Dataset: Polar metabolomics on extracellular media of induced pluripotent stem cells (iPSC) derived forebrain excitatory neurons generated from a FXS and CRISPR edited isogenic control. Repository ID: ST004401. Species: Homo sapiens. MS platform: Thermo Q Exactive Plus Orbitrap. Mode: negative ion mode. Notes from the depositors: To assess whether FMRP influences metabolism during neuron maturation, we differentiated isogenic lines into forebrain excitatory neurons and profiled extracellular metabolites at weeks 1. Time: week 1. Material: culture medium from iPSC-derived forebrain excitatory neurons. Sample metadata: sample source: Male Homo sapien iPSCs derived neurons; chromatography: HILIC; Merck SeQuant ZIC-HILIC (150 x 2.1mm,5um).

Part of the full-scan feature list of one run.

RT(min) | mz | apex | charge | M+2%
2.60 | 166.887 | 1.3e5 | - | -
2.60 | 226.891 | 8.7e4 | - | -
2.60 | 163.112 | 5.0e4 | - | -
2.60 | 613.059 | 6.1e4 | 1 | -
2.62 | 160.062 | 2.6e5 | - | -
2.62 | 158.071 | 2.6e5 | - | -
2.62 | 169.051 | 2.5e5 | - | -
2.62 | 188.057 | 2.5e5 | - | -
2.62 | 211.073 | 2.4e5 | - | -
2.62 | 203.093 | 2.3e5 | - | -
2.62 | 205.073 | 2.0e5 | - | -
2.62 | 143.035 | 1.9e5 | - | -
2.62 | 182.046 | 1.9e5 | - | -
2.62 | 176.082 | 1.9e5 | - | -
2.62 | 227.104 | 1.7e5 | - | -
2.62 | 176.057 | 1.7e5 | - | -
2.62 | 110.023 | 1.7e5 | - | -
2.62 | 177.041 | 1.6e5 | - | -
2.62 | 193.072 | 1.5e5 | - | -
2.62 | 158.054 | 1.3e5 | - | -
2.62 | 187.073 | 1.3e5 | - | -
2.62 | 106.044 | 1.2e5 | - | -
2.62 | 232.084 | 1.2e5 | - | -
2.62 | 269.116 | 1.1e5 | - | -
2.62 | 106.043 | 1.1e5 | - | -
2.62 | 190.062 | 1.1e5 | - | -
2.62 | 160.070 | 1.1e5 | - | -
2.62 | 181.051 | 9.9e4 | - | -
2.62 | 149.082 | 9.6e4 | - | -
2.62 | 253.084 | 9.5e4 | - | -
2.62 | 219.088 | 9.3e4 | - | -
2.62 | 246.099 | 9.2e4 | - | -
2.62 | 153.041 | 9.0e4 | - | -
2.62 | 148.070 | 8.9e4 | - | -
2.62 | 118.907 | 8.8e4 | - | -
2.62 | 170.072 | 8.6e4 | - | -
2.62 | 168.041 | 8.5e4 | - | -
2.62 | 227.068 | 8.1e4 | - | -
2.62 | 207.088 | 7.8e4 | - | -
2.62 | 176.093 | 7.7e4 | - | -
2.62 | 123.066 | 7.5e4 | - | -
2.62 | 149.071 | 7.0e4 | - | -
2.62 | 609.175 | 6.9e4 | - | -
2.62 | 139.061 | 6.9e4 | - | -
2.62 | 141.020 | 6.7e4 | - | -
2.62 | 153.066 | 6.6e4 | - | -
2.62 | 271.095 | 6.6e4 | - | -
2.62 | 244.120 | 6.5e4 | - | -
2.62 | 281.116 | 6.3e4 | - | -
2.62 | 284.127 | 6.3e4 | - | -
2.62 | 162.041 | 6.3e4 | - | -
2.62 | 208.062 | 6.1e4 | - | -
2.62 | 174.030 | 6.1e4 | - | -
2.62 | 257.079 | 5.9e4 | - | -
2.62 | 139.014 | 5.8e4 | - | -
2.62 | 76.987 | 5.4e4 | - | -
2.62 | 174.086 | 5.4e4 | - | -
2.62 | 305.127 | 5.2e4 | - | -
2.62 | 201.041 | 5.2e4 | - | -
2.62 | 245.079 | 5.1e4 | - | -
2.62 | 185.070 | 4.7e4 | - | -
2.62 | 228.100 | 4.6e4 | - | -
2.62 | 224.057 | 4.4e4 | - | -
2.62 | 233.068 | 4.3e4 | - | -
2.62 | 324.122 | 4.3e4 | - | -
2.62 | 270.100 | 4.2e4 | - | -
2.62 | 233.104 | 4.2e4 | - | -
2.62 | 291.111 | 4.2e4 | - | -
2.62 | 223.083 | 4.1e4 | - | -
2.62 | 232.120 | 4.0e4 | - | -
2.62 | 240.108 | 3.9e4 | - | -
2.62 | 95.979 | 3.8e4 | - | -
2.62 | 335.138 | 3.7e4 | - | -
2.62 | 221.068 | 3.7e4 | - | -
2.62 | 247.095 | 3.7e4 | - | -
2.64 | 167.057 | 1.3e5 | - | -
2.64 | 123.030 | 9.9e4 | - | -
2.64 | 215.068 | 9.5e4 | - | -
2.64 | 107.060 | 7.4e4 | - | -
2.64 | 126.030 | 6.5e4 | - | -
2.64 | 83.032 | 6.3e4 | - | -
2.64 | 401.095 | 6.3e4 | - | -
2.64 | 154.025 | 5.6e4 | - | -
2.64 | 168.049 | 5.6e4 | - | -
2.64 | 190.081 | 5.1e4 | - | -
2.64 | 251.069 | 3.7e4 | - | -
2.64 | 496.019 | 3.7e4 | - | -
2.64 | 258.111 | 3.4e4 | - | -
2.64 | 235.083 | 3.3e4 | - | -
2.64 | 231.052 | 3.3e4 | - | -
2.67 | 579.129 | 1.1e5 | 1 | -
2.67 | 819.165 | 1.0e5 | - | -
2.67 | 127.014 | 5.7e4 | - | -
2.67 | 192.088 | 5.1e4 | - | -
2.67 | 231.923 | 4.1e4 | - | -
2.67 | 398.344 | 3.3e4 | - | -
2.69 | 228.089 | 2.6e5 | - | -
2.69 | 170.046 | 1.5e5 | - | -
2.69 | 149.035 | 1.4e5 | - | -
2.69 | 106.036 | 1.0e5 | - | -
2.69 | 217.084 | 8.0e4 | - | -
2.69 | 124.014 | 7.7e4 | - | -
2.69 | 238.073 | 7.2e4 | - | -
2.69 | 124.059 | 6.2e4 | - | -
2.69 | 173.065 | 5.9e4 | - | -
2.69 | 328.046 | 5.5e4 | - | -
2.69 | 271.131 | 4.4e4 | - | -
2.69 | 283.095 | 4.1e4 | - | -
2.69 | 241.072 | 3.9e4 | - | -
2.69 | 372.063 | 3.6e4 | - | -
2.69 | 165.018 | 3.5e4 | - | -
2.69 | 99.522 | 3.1e4 | - | -
2.72 | 517.173 | 4.5e4 | - | -
2.72 | 398.122 | 5.5e4 | - | -
2.74 | 371.060 | 1.4e5 | - | -
2.74 | 142.948 | 1.2e5 | - | -
2.74 | 104.974 | 5.1e4 | - | -
2.74 | 220.101 | 3.0e4 | - | -
2.76 | 91.021 | 1.7e5 | - | -
2.76 | 460.062 | 7.1e4 | - | -
2.79 | 140.951 | 1.8e5 | - | -
2.79 | 128.071 | 4.9e4 | - | -
2.79 | 179.093 | 4.7e4 | - | -
2.79 | 111.008 | 3.1e4 | - | -
2.81 | 192.077 | 6.3e4 | - | -
2.81 | 141.020 | 6.2e4 | - | -
2.81 | 199.081 | 6.2e4 | - | -
2.81 | 168.049 | 5.3e4 | - | -
2.81 | 136.998 | 5.2e4 | - | -
2.81 | 175.025 | 4.5e4 | - | -
2.81 | 133.991 | 4.4e4 | - | -
2.81 | 171.030 | 4.1e4 | - | -
2.81 | 211.062 | 3.3e4 | - | -
2.84 | 115.003 | 1.0e5 | - | -
2.84 | 184.097 | 9.0e4 | - | -
2.84 | 124.014 | 6.5e4 | - | -
2.84 | 174.030 | 6.2e4 | - | -
2.84 | 139.006 | 4.5e4 | - | -
2.84 | 147.075 | 4.3e4 | - | -
2.84 | 157.086 | 4.2e4 | - | -
2.84 | 103.998 | 4.2e4 | - | -
2.84 | 235.083 | 3.5e4 | - | -
2.84 | 236.078 | 3.1e4 | - | -
2.86 | 399.126 | 9.5e4 | - | -
2.86 | 194.905 | 4.6e4 | - | -
2.86 | 398.109 | 8.4e4 | - | -
2.88 | 187.098 | 9.7e4 | - | -
2.88 | 137.939 | 6.6e4 | - | -
2.88 | 280.132 | 5.2e4 | - | -
2.88 | 211.098 | 5.0e4 | - | -
2.88 | 214.092 | 4.8e4 | - | -
2.88 | 90.970 | 4.6e4 | - | -
2.88 | 290.116 | 4.2e4 | - | -
2.88 | 372.108 | 3.3e4 | - | -
2.88 | 234.063 | 3.0e4 | - | -
2.91 | 135.067 | 2.6e5 | - | -
2.91 | 174.066 | 2.2e5 | - | -
2.91 | 166.061 | 2.2e5 | - | -
2.91 | 139.050 | 2.0e5 | - | -
2.91 | 137.046 | 1.4e5 | - | -
2.91 | 97.003 | 1.3e5 | - | -
2.91 | 144.019 | 1.1e5 | - | -
2.91 | 146.046 | 1.0e5 | - | -
2.91 | 214.109 | 8.6e4 | - | -
2.91 | 336.132 | 7.9e4 | - | -
2.91 | 151.070 | 7.9e4 | - | -
2.91 | 126.019 | 7.4e4 | - | -
2.91 | 136.990 | 7.3e4 | - | -
2.91 | 121.003 | 7.3e4 | - | -
2.91 | 168.041 | 6.9e4 | - | -
2.91 | 139.014 | 6.8e4 | - | -
2.91 | 217.084 | 6.8e4 | - | -
2.91 | 123.038 | 6.6e4 | - | -
2.91 | 164.057 | 6.3e4 | - | -
2.91 | 174.086 | 5.6e4 | - | -
2.91 | 119.048 | 5.5e4 | - | -
2.91 | 179.093 | 4.8e4 | - | -
2.91 | 242.080 | 3.0e4 | - | -
2.93 | 104.024 | 1.7e5 | - | -
2.93 | 98.035 | 1.7e5 | - | -
2.93 | 140.045 | 1.5e5 | - | -
2.93 | 94.040 | 1.3e5 | - | -
2.93 | 180.077 | 1.1e5 | - | -
2.93 | 106.036 | 9.9e4 | - | -
2.93 | 100.003 | 8.6e4 | - | -
2.93 | 137.054 | 7.4e4 | - | -
2.93 | 197.057 | 6.7e4 | - | -
2.93 | 216.052 | 6.5e4 | - | -
2.93 | 168.077 | 5.9e4 | - | -
2.93 | 182.056 | 5.3e4 | - | -
2.93 | 153.066 | 5.2e4 | - | -
2.95 | 151.050 | 1.7e5 | - | -
2.95 | 185.046 | 1.6e5 | - | -
2.95 | 215.093 | 1.1e5 | - | -
2.95 | 122.054 | 1.1e5 | - | -
2.95 | 218.068 | 1.1e5 | - | -
2.95 | 149.054 | 9.0e4 | - | -
2.95 | 96.044 | 7.0e4 | - | -
2.95 | 223.103 | 6.6e4 | - | -
2.95 | 148.070 | 6.2e4 | - | -
